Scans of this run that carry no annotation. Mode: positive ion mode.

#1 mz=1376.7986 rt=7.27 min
699.3926 (100)
700.3950 (39)
701.3979 (12)
385.2953 (6)
702.4020 (5)
386.3014 (3)
293.1214 (3)

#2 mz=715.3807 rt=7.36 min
715.3817 (100)
357.1127 (42)
577.5216 (31)
375.1238 (29)
184.0712 (28)
545.2618 (19)
576.5137 (18)
575.4986 (15)
527.3159 (15)
578.5205 (14)
153.1290 (12)
382.2642 (11)
265.2473 (11)
319.2161 (10)

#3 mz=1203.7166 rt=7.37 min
699.3935 (100)
700.3959 (39)
527.3163 (34)
701.3975 (15)
528.3184 (11)
385.2956 (9)
189.1516 (8)
172.1406 (7)
359.2829 (7)
386.3001 (6)
699.4758 (5)
257.0999 (5)
677.4108 (5)
239.0966 (5)

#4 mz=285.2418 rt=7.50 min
175.0630 (100)
186.0553 (47)
146.0602 (28)
187.0634 (26)
188.0679 (21)
147.0680 (18)
176.0686 (17)
200.0692 (17)
131.0811 (13)
162.0562 (12)
144.0867 (11)
133.0480 (11)
45.0164 (10)
214.0835 (10)

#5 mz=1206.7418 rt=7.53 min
701.4069 (100)
702.4111 (63)
527.3181 (52)
703.4125 (17)
528.3265 (11)
701.5046 (7)
526.2353 (6)
171.1380 (6)
701.5377 (6)
701.0662 (5)
388.3076 (5)
592.5781 (5)
137.0605 (5)
360.2862 (5)

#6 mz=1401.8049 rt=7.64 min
723.3881 (100)
724.3885 (51)
725.5616 (34)
726.5584 (24)
702.4186 (21)
725.3892 (16)
184.0773 (14)
719.4073 (13)
724.4834 (12)
722.7007 (12)
867.3069 (11)
878.9193 (11)
612.4619 (11)
216.8908 (10)

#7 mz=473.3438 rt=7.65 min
473.3475 (100)
431.1750 (15)
152.9858 (15)
173.0078 (14)
471.1457 (13)
158.0727 (13)
383.0692 (13)
174.0553 (12)
156.0449 (12)
362.1134 (12)
451.2070 (12)
386.1685 (11)
296.2428 (10)
188.9147 (10)

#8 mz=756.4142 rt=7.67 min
184.0731 (100)
723.3889 (54)
200.1001 (20)
244.0954 (17)
474.1563 (16)
231.0839 (14)
199.1759 (12)
176.0370 (11)
161.0708 (11)
227.1382 (11)
264.0977 (11)
254.1529 (11)
330.1682 (11)
393.4328 (11)

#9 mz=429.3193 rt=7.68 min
429.3176 (100)
196.9797 (10)
369.1298 (10)
316.0903 (10)
123.1152 (9)
144.0772 (9)
191.1645 (8)
282.0271 (8)
168.0885 (8)
411.3084 (8)
148.9631 (7)
202.1070 (7)
325.0591 (7)
104.1071 (7)

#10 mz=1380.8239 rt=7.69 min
701.4075 (100)
702.4112 (36)
703.4131 (12)
704.5792 (6)
293.1197 (5)
200.1731 (5)
294.1211 (4)
701.5176 (4)
703.5842 (4)
983.7473 (4)
119.0837 (4)
727.4053 (4)
704.4182 (4)
702.8156 (3)

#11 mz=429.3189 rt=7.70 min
429.3198 (100)
98.9795 (14)
319.1299 (14)
427.2543 (14)
109.0982 (13)
219.0095 (13)
327.1052 (13)
373.2354 (12)
427.3365 (11)
325.9952 (11)
119.0903 (11)
159.0639 (11)
222.0116 (11)
316.9710 (11)

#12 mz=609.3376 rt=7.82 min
609.3395 (100)
321.2370 (5)
380.1683 (4)
463.2826 (3)
241.1098 (3)
268.9883 (3)
536.4446 (3)
385.2431 (3)
178.1333 (3)
242.2841 (3)
351.2600 (3)
199.1450 (3)
281.7133 (3)
342.8244 (3)

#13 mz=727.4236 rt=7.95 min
727.4222 (100)
377.2668 (79)
435.3082 (40)
666.4856 (23)
184.0762 (19)
316.1088 (18)
725.5543 (16)
315.1054 (14)
532.2735 (12)
378.2683 (11)
436.2500 (11)
436.3100 (11)
667.4806 (10)
542.4863 (10)

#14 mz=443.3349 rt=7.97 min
443.3338 (100)
268.1739 (12)
157.1044 (11)
336.9900 (10)
293.2088 (10)
338.3708 (10)
398.3332 (10)
399.2357 (9)
123.0799 (9)
361.2664 (9)
418.8278 (8)
261.1340 (8)
386.3481 (8)
418.4902 (8)

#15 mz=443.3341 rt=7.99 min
443.3307 (100)
145.0849 (14)
254.0419 (13)
234.1205 (13)
168.0816 (12)
182.9514 (12)
110.0718 (11)
146.0659 (11)
96.0196 (11)
162.1296 (11)
216.1126 (10)
175.1163 (10)
321.2070 (10)
186.1218 (10)

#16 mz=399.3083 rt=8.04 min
399.3072 (100)
197.1387 (21)
145.0993 (18)
97.9695 (16)
130.0635 (15)
104.1091 (14)
152.9931 (14)
235.1100 (14)
277.0484 (13)
341.2032 (13)
109.1023 (12)
83.0894 (12)
159.0914 (12)
221.1859 (12)

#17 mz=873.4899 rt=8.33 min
311.2603 (100)
312.2629 (18)
250.7168 (11)
321.2001 (11)
476.2813 (11)
162.9533 (10)
197.0468 (10)
613.5347 (10)
401.3344 (9)
587.3163 (9)
312.8861 (9)
504.3433 (9)
184.0743 (9)
398.1826 (9)

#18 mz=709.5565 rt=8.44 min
353.2667 (100)
379.2822 (81)
354.2703 (27)
380.2864 (23)
184.0738 (18)
185.0734 (12)
381.2854 (8)
349.2791 (5)
319.7338 (5)
139.1466 (4)
705.6110 (4)
221.2361 (4)
213.0754 (4)
305.1529 (4)

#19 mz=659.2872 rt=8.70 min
659.2825 (100)
495.3655 (19)
551.3235 (16)
267.1559 (14)
495.2667 (13)
87.0438 (13)
212.1653 (13)
94.0738 (12)
127.0523 (12)
184.0906 (12)
565.4781 (12)
315.1120 (11)
582.0669 (11)
264.2720 (11)

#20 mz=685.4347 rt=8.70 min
685.4340 (100)
357.1447 (13)
320.2529 (10)
127.0613 (9)
184.1014 (9)
284.1205 (9)
547.4745 (9)
552.3245 (8)
235.2471 (8)
347.2219 (8)
82.9463 (8)
277.9258 (8)
283.1865 (8)
253.2662 (8)

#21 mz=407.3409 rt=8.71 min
407.3415 (100)
182.0836 (12)
195.0943 (6)
117.0748 (6)
159.0663 (6)
177.1741 (5)
196.0990 (5)
161.0977 (4)
284.9387 (4)
183.1667 (4)
190.0912 (4)
203.0576 (4)
387.2236 (4)
183.0860 (4)

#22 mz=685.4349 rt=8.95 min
685.4333 (100)
184.0727 (7)
496.2697 (5)
609.3923 (3)
301.2021 (3)
664.4543 (3)
608.4208 (2)
264.2740 (2)
497.2725 (2)
554.3382 (2)
552.3309 (2)
488.4658 (2)
239.2428 (2)
610.3969 (2)

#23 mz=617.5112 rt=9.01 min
540.0102 (100)
264.2699 (79)
617.5057 (70)
615.5829 (63)
455.9867 (50)
157.0843 (48)
416.9552 (38)
477.9887 (37)
133.0984 (34)
393.9710 (33)
299.1268 (30)
353.9517 (30)
602.0566 (29)
270.9838 (28)

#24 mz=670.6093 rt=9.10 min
670.6063 (100)
264.2680 (67)
265.2709 (58)
631.6307 (27)
282.2818 (26)
668.5207 (20)
252.2696 (19)
203.1257 (17)
97.1018 (17)
242.2829 (17)
266.2763 (16)
99.0230 (16)
495.2110 (15)
571.5310 (15)

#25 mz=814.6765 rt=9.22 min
184.0732 (100)
455.3125 (82)
264.2692 (56)
616.6010 (49)
265.2707 (29)
381.2987 (27)
617.6069 (27)
185.0767 (27)
618.6201 (22)
634.6167 (20)
252.2670 (19)
264.2239 (19)
184.1125 (19)
455.3658 (17)

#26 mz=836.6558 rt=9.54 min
836.6593 (100)
184.0742 (48)
260.1667 (37)
782.5662 (26)
834.6729 (22)
183.1073 (21)
227.9084 (21)
566.2057 (20)
577.3854 (20)
177.1395 (20)
189.0838 (19)
399.2615 (19)
538.3194 (19)
178.1282 (19)

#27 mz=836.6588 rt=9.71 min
836.6592 (100)
184.0747 (46)
305.9851 (13)
139.1114 (13)
801.6382 (13)
123.1129 (12)
259.1715 (12)
781.5436 (12)
174.0760 (12)
459.2391 (12)
572.4598 (11)
439.1984 (11)
518.3172 (11)
437.1927 (11)

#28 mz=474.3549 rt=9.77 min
474.3524 (100)
361.1906 (52)
362.2307 (30)
365.1835 (27)
306.1329 (25)
362.1881 (24)
125.0571 (23)
249.0636 (20)
471.3215 (20)
127.0725 (18)
135.0479 (17)
305.1800 (17)
121.1052 (17)
250.0685 (15)

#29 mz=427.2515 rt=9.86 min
229.0019 (100)
213.0057 (84)
214.9859 (64)
180.9803 (58)
194.9966 (51)
179.0025 (50)
198.9904 (42)
210.9888 (36)
230.0018 (35)
196.9742 (33)
197.0145 (33)
232.9981 (30)
164.9849 (29)
427.2525 (28)

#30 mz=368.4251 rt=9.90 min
368.4249 (100)
324.3306 (19)
184.0757 (17)
223.0940 (14)
179.1802 (13)
188.0862 (12)
264.2690 (12)
154.0314 (12)
125.0039 (12)
137.0932 (12)
138.0538 (12)
170.1151 (11)
175.0559 (11)
325.3317 (10)

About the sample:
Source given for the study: Homo sapiens
MS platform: maXis
Preparation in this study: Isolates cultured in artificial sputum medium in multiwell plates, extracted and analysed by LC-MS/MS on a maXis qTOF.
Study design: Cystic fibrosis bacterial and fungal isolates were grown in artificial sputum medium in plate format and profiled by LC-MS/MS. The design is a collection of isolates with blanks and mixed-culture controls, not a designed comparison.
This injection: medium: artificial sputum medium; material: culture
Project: CF Strains ASM Media
Tags: Cystic Fibrosis, isolates, pathogen
